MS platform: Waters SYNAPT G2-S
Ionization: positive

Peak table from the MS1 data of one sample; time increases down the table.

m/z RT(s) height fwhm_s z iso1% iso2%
270.908 107 7.2e2 40 - - -
173.930 107 6.8e2 56 - - -
193.934 107 5.2e2 48 - - -
269.922 107 3.3e2 23 - - -
178.911 107 3.2e2 64 - - -
367.827 107 3.0e2 36 - - -
289.941 107 2.7e2 16 - - -
229.139 107 2.7e2 43 - - -
223.907 107 2.6e2 31 - - -
242.892 107 2.2e2 36 - - -
220.934 107 2.1e2 31 - - -
215.889 107 1.8e2 24 - - -
217.860 107 1.3e2 31 - - -
194.118 110 1.3e3 204 1 19 -
241.883 110 3.9e2 97 - - -
178.123 110 3.5e2 44 - - -
210.113 110 3.1e2 16 - - -
308.869 110 2.4e2 31 - - -
339.832 110 2.3e2 71 - - -
105.963 110 2.2e2 49 - - -
348.886 110 2.2e2 31 - - -
140.996 110 1.8e2 23 - - -
103.055 115 2.1e3 15 - - -
166.086 115 1.8e3 15 - - -
136.062 115 6.9e2 20 - - -
115.980 115 2.8e2 40 - - -
250.991 115 2.6e2 48 - - -
310.934 115 2.4e2 31 - - -
141.072 115 2.1e2 20 - - -
131.051 115 1.5e2 40 - - -
189.043 118 1.5e3 16 - - -
363.198 118 9.5e2 15 - - -
169.019 118 4.4e2 28 - - -
185.985 118 4.2e2 52 - - -
109.969 118 2.3e2 92 - - -
275.890 118 2.1e2 35 - - -
177.128 118 1.8e2 104 - - -
399.800 118 1.7e2 28 - - -
213.110 122 1.7e3 23 - - -
187.095 122 8.5e2 12 - - -
289.160 122 5.3e2 56 - - -
201.076 127 2.6e3 12 - - -
157.084 127 2.3e3 16 - - -
371.227 127 1.8e3 16 - - -
130.066 127 1.1e3 12 - - -
132.081 127 1.1e3 12 - - -
181.932 127 8.2e2 23 - - -
409.182 127 8.1e2 25 - - -
389.257 127 2.1e2 43 - - -
377.214 130 1.8e3 28 - - -
133.086 130 1.6e3 25 - - -
177.113 130 1.2e3 28 - - -
132.102 130 9.4e2 20 - - -
231.121 130 5.8e2 21 - - -
288.924 130 4.3e2 20 - - -
197.914 130 3.5e2 28 - - -
479.246 130 2.2e2 48 - - -
459.279 135 1.9e3 20 - - -
421.241 135 1.1e3 13 - - -
171.099 135 1.1e3 20 - - -
190.049 135 9.2e2 25 - - -
267.122 135 8.6e2 28 - - -
279.090 135 4.2e2 36 - - -
246.894 135 3.6e2 69 - - -
195.099 135 3.3e2 25 - - -
251.898 135 2.9e2 43 - - -
263.904 135 2.0e2 25 - - -
245.137 138 1.0e3 28 - - -
142.967 138 8.7e2 28 - - -
205.084 138 7.2e2 16 - - -
227.129 138 4.5e2 23 - - -
253.105 138 3.5e2 48 - - -
138.983 138 2.0e2 32 - - -
210.941 138 1.9e2 56 - - -
223.094 143 1.9e3 23 - - -
285.131 143 1.7e3 32 - - -
257.099 143 1.7e3 16 - - -
259.115 143 5.7e2 16 - - -
182.963 143 2.8e2 48 - - -
239.957 143 2.6e2 89 - - -
783.994 143 2.5e2 53 - - -
296.905 143 2.5e2 32 - - -
252.899 143 2.1e2 33 - - -
220.935 143 1.8e2 23 - - -
140.987 143 1.6e2 28 - - -
156.042 146 5.9e2 32 - - -
177.902 146 4.5e2 36 - - -
780.790 146 3.6e2 33 - - -
159.957 146 3.1e2 33 - - -
175.035 146 2.6e2 20 - - -
193.948 146 2.4e2 48 - - -
341.121 146 2.2e2 33 - - -
347.166 146 2.1e2 32 - - -
329.846 146 1.9e2 36 - - -
289.163 150 2.3e3 20 - - -
227.089 150 1.6e3 32 - - -
118.066 150 8.1e2 15 - - -
197.917 150 5.0e2 84 - - -
780.590 150 3.7e2 28 - - -
303.140 150 3.0e2 40 - - -
165.922 150 2.6e2 92 - - -
253.142 150 2.1e2 28 - - -
126.960 150 2.0e2 56 - - -
271.908 150 1.9e2 56 - - -
165.990 150 1.6e2 44 - - -
476.306 155 2.3e3 32 - - -
497.234 155 1.4e3 32 - - -
188.074 155 1.2e3 20 - - -
251.125 155 1.2e3 25 - - -
123.081 155 1.1e3 25 - - -
240.008 155 9.5e2 20 - - -
243.017 155 4.2e2 23 - - -
258.019 155 4.1e2 36 - - -
653.512 155 2.9e2 41 - - -
183.918 155 2.2e2 21 - - -
101.958 155 1.8e2 100 - - -
333.189 158 1.3e3 25 - - -
407.225 158 1.2e3 25 - - -
196.020 158 1.8e2 23 - - -
193.084 158 1.6e2 44 - - -
347.204 163 1.3e3 25 - - -
259.150 163 8.6e2 40 - - -
340.176 163 8.1e2 12 - - -
279.096 163 7.0e2 48 - - -
102.013 163 5.8e2 84 - - -
267.119 163 5.3e2 28 - - -
271.116 163 4.3e2 40 - - -
327.074 163 4.0e2 16 - - -
282.222 163 3.9e2 31 - - -
331.885 163 3.3e2 77 - - -
130.008 163 2.7e2 91 - - -
215.891 163 2.5e2 48 - - -
131.974 163 2.4e2 31 - - -
234.866 163 2.2e2 71 - - -
124.977 163 1.8e2 56 - - -
211.146 166 8.5e2 25 - - -
219.931 166 5.8e2 56 - - -
272.035 166 5.2e2 25 - - -
499.193 166 4.6e2 20 - - -
309.167 166 3.6e2 56 - - -
269.919 166 3.3e2 44 - - -
133.065 166 3.1e2 36 - - -
273.131 166 2.9e2 28 - - -
224.128 166 2.0e2 36 - - -
755.370 171 1.4e3 15 - - -
377.214 171 1.1e3 15 - - -
755.620 171 1.0e3 20 - - -
196.912 171 8.9e2 236 - - -
653.661 171 7.8e2 16 - - -
271.151 171 5.8e2 12 - - -
137.964 171 4.9e2 28 - - -
119.089 171 3.4e2 68 - - -
756.116 171 3.2e2 51 - - -
411.757 171 1.7e2 36 - - -
229.860 171 1.6e2 23 - - -
391.229 174 1.2e3 16 - - -
196.095 174 1.1e3 25 - - -
251.902 174 6.6e2 28 - - -
375.850 174 2.9e2 112 - - -
255.120 174 2.9e2 33 - - -
335.864 174 2.3e2 44 - - -
257.888 174 1.4e2 43 - - -
194.940 174 1.4e2 31 - - -
296.152 178 1.9e3 20 - - -
279.093 178 7.9e2 196 - - -
251.127 178 7.5e2 48 - - -
124.956 178 6.0e2 69 - - -
237.938 178 4.9e2 36 - - -
209.114 178 4.0e2 36 - - -
199.094 178 3.4e2 16 - - -
205.084 178 3.4e2 25 - - -
391.192 178 2.4e2 36 - - -
273.888 178 2.1e2 28 - - -
189.946 178 2.1e2 36 - - -
194.929 178 1.8e2 40 - - -
184.886 183 1.2e3 216 - - -
201.113 183 9.4e2 31 - - -
313.882 183 4.5e2 16 - - -
124.965 183 4.3e2 92 - - -
110.961 183 2.4e2 33 - - -
140.962 183 2.3e2 28 - - -
195.121 183 2.3e2 84 - - -
125.061 183 2.1e2 40 - - -
158.118 183 2.1e2 179 - - -
307.153 183 2.0e2 48 - - -
273.168 191 1.6e3 25 - - -
421.241 191 7.3e2 28 - - -
291.859 191 5.1e2 91 - - -
152.923 191 3.6e2 99 - - -
248.904 191 3.5e2 40 - - -
296.905 191 2.6e2 36 - - -
285.883 191 2.4e2 28 - - -
755.119 194 8.2e2 28 - - -
243.121 194 7.7e2 20 - - -
357.841 194 4.7e2 61 - - -
120.081 194 4.5e2 23 - - -
213.889 194 4.1e2 72 - - -
149.927 194 2.9e2 31 - - -
140.995 194 2.7e2 68 - - -
210.929 194 2.5e2 52 - - -
221.163 194 2.2e2 120 - - -
229.141 199 1.8e3 44 - - -
755.361 199 7.4e2 12 2 61 -
173.931 199 4.7e2 120 - - -
267.121 199 4.3e2 20 - - -
215.979 199 1.9e2 20 - - -
110.977 199 1.2e2 36 - - -
222.960 202 6.5e2 204 - - -
499.189 202 6.2e2 16 - - -
183.034 202 5.6e2 15 - - -
207.099 202 5.3e2 87 - - -
295.152 202 4.7e2 53 - - -
168.924 202 3.4e2 23 - - -
288.920 202 3.3e2 61 - - -
308.864 202 3.1e2 20 - - -
201.925 202 2.4e2 40 - - -
381.224 202 2.2e2 48 - - -
141.070 202 1.8e2 28 - - -
647.672 202 1.7e2 28 - - -
269.911 206 1.5e3 252 - - -
242.108 206 1.1e3 20 - - -
116.974 206 6.3e2 20 - - -
179.064 206 5.4e2 28 - - -
135.044 206 5.0e2 33 - - -
279.088 206 4.9e2 16 - - -
465.267 206 4.8e2 16 - - -
549.179 206 3.6e2 40 - - -
193.939 206 3.4e2 61 - - -
237.935 206 3.3e2 117 - - -
124.087 206 2.7e2 51 - - -
207.985 206 2.5e2 156 - - -
130.958 206 2.2e2 25 - - -
258.886 206 2.0e2 56 - - -
112.975 206 1.8e2 43 - - -
158.003 206 1.6e2 51 - - -
408.854 206 1.6e2 64 - - -
227.884 211 1.0e3 84 - - -
188.071 211 9.8e2 12 - - -
130.066 211 9.5e2 16 - - -
414.265 211 4.6e2 56 - - -
780.986 211 4.3e2 20 - - -
192.922 211 3.2e2 80 - - -
365.110 211 2.7e2 41 - - -
317.855 211 2.2e2 143 - - -
273.891 211 2.1e2 51 - - -
178.122 211 2.1e2 79 - - -
780.789 211 2.0e2 28 - - -
140.962 211 1.8e2 52 - - -
216.942 211 1.4e2 28 - - -
239.089 214 2.1e3 13 - - -
191.930 214 4.0e2 71 - - -
250.953 214 3.7e2 44 - - -
217.859 214 3.0e2 72 - - -
243.900 214 2.7e2 104 - - -
174.056 214 2.3e2 28 - - -
133.066 214 1.9e2 40 - - -
117.935 219 1.6e3 227 - - -
273.166 219 1.1e3 31 - - -
216.934 219 3.2e2 36 - - -
143.981 219 3.0e2 115 - - -
653.833 219 2.4e2 23 - - -
145.955 219 2.2e2 44 - - -
296.902 219 1.6e2 33 - - -
210.939 222 3.2e2 21 - - -
142.989 222 1.8e2 20 - - -
223.095 227 7.8e2 23 - - -
251.904 227 6.5e2 40 - - -
192.933 227 4.9e2 25 - - -
241.886 227 3.7e2 31 - - -
270.915 227 3.3e2 43 - - -
171.101 227 2.9e2 52 - - -
385.840 227 2.7e2 25 - - -
156.964 227 2.7e2 43 - - -
297.874 227 2.1e2 52 - - -
176.935 227 1.8e2 48 - - -
144.990 227 1.7e2 23 - - -
169.915 227 1.6e2 64 - - -
157.892 227 1.5e2 28 - - -
266.915 230 6.7e2 79 - - -
197.914 230 6.4e2 48 - - -
301.075 230 4.7e2 80 - - -
237.939 230 4.7e2 64 - - -
234.942 230 3.5e2 132 - - -
137.966 230 3.0e2 36 - - -
140.996 230 2.8e2 20 - - -
523.304 230 2.7e2 23 - - -
141.935 230 1.4e2 36 - - -
209.928 234 1.5e3 249 - - -
131.951 234 6.9e2 244 - - -
317.194 234 4.1e2 41 - - -
220.931 234 2.4e2 52 - - -
194.944 234 2.2e2 20 - - -
255.876 234 2.2e2 84 - - -
339.833 234 2.0e2 36 - - -
138.989 239 8.8e2 36 - - -
242.891 239 3.8e2 64 - - -
189.946 239 3.2e2 59 - - -
215.890 239 2.6e2 95 - - -
131.968 239 2.0e2 79 - - -
221.116 239 2.0e2 20 - - -
185.887 239 2.0e2 31 - - -
261.903 239 1.9e2 20 - - -
177.128 239 1.7e2 16 - - -
375.814 239 1.6e2 36 - - -
226.160 239 1.4e2 41 - - -
257.136 242 8.3e2 51 - - -
219.930 242 4.4e2 52 - - -
249.112 242 2.7e2 43 - - -
402.809 242 2.6e2 112 - - -
234.864 242 2.6e2 44 - - -
308.864 242 2.5e2 68 - - -
303.884 242 2.4e2 33 - - -
100.510 242 2.4e2 145 - - -
218.868 242 1.8e2 51 - - -
172.863 242 1.8e2 48 - - -
220.926 242 1.7e2 40 - - -
217.862 242 1.7e2 25 - - -
144.982 242 1.7e2 84 - - -
197.909 247 6.4e2 84 - - -
157.084 247 4.9e2 151 - - -
288.923 247 4.5e2 48 - - -
310.938 247 4.1e2 168 - - -
219.896 247 2.7e2 25 - - -
197.920 247 2.5e2 20 - - -
181.073 247 1.8e2 28 - - -
207.932 247 1.3e2 44 - - -
241.069 250 2.3e3 20 - - -
149.907 250 8.5e2 164 - - -
307.860 250 6.5e2 72 - - -
181.047 250 6.0e2 25 - - -
199.181 250 4.7e2 80 - - -
262.857 250 4.3e2 117 - - -
140.991 250 2.8e2 95 - - -
323.147 250 1.8e2 20 - - -
292.862 250 1.8e2 44 - - -
142.987 250 1.6e2 28 - - -
192.949 255 1.6e3 252 - - -
270.910 255 8.9e2 20 - - -
225.912 255 2.4e2 64 - - -
429.236 255 2.0e2 36 - - -
329.846 255 1.8e2 31 - - -
213.886 255 1.8e2 31 - - -
317.850 255 1.2e2 20 - - -
549.181 258 7.8e2 28 1 25 87
102.955 258 3.6e2 155 - - -
288.862 258 3.2e2 20 - - -
309.164 258 2.4e2 36 - - -
289.058 258 2.2e2 31 - - -
100.932 258 2.2e2 80 - - -
441.299 258 1.9e2 28 - - -
269.138 258 1.8e2 23 - - -
101.959 258 1.7e2 28 - - -
133.063 258 1.3e2 23 - - -
215.127 262 1.3e3 48 - - -
116.976 262 4.9e2 28 - - -
361.219 262 4.8e2 44 - - -
110.009 262 2.8e2 87 - - -
139.963 262 1.9e2 40 - - -
313.162 267 2.1e3 20 1 27 -
155.987 267 2.0e3 15 - - -
243.033 267 1.8e3 15 - - -
245.032 267 1.4e3 12 - - -
475.148 267 5.4e2 31 - - -
171.101 267 5.0e2 40 - - -
291.051 267 4.0e2 25 - - -
270.914 267 2.0e2 28 - - -
168.929 267 1.4e2 40 - - -
159.957 270 3.6e2 64 - - -
116.972 270 3.0e2 61 - - -
182.935 270 2.5e2 112 - - -
235.170 270 2.0e2 41 - - -
261.110 270 1.7e2 61 - - -
287.913 270 1.7e2 33 - - -
141.071 270 1.5e2 33 - - -
118.962 270 1.1e2 23 - - -
179.917 275 9.4e2 96 - - -
223.907 275 8.4e2 240 - - -
286.049 275 7.7e2 33 - - -
271.085 275 7.5e2 25 - - -
277.101 275 4.9e2 25 - - -
367.828 275 3.8e2 127 - - -
199.182 275 3.5e2 36 - - -
243.899 275 3.5e2 112 - - -
206.949 275 3.3e2 200 - - -
202.893 275 2.5e2 33 - - -
127.979 275 2.3e2 160 - - -
138.981 275 1.8e2 23 - - -
153.920 275 1.8e2 44 - - -
193.930 275 1.7e2 36 - - -
247.892 278 6.7e2 64 - - -
479.283 278 3.9e2 48 - - -
234.945 278 3.9e2 36 - - -
255.878 278 3.1e2 28 - - -
199.944 278 2.5e2 72 - - -
127.971 278 1.6e2 48 - - -
114.971 283 1.4e3 240 - - -
181.934 283 1.2e3 76 - - -
193.918 283 7.3e2 181 - - -
263.904 283 3.4e2 56 - - -
493.299 283 2.5e2 36 - - -
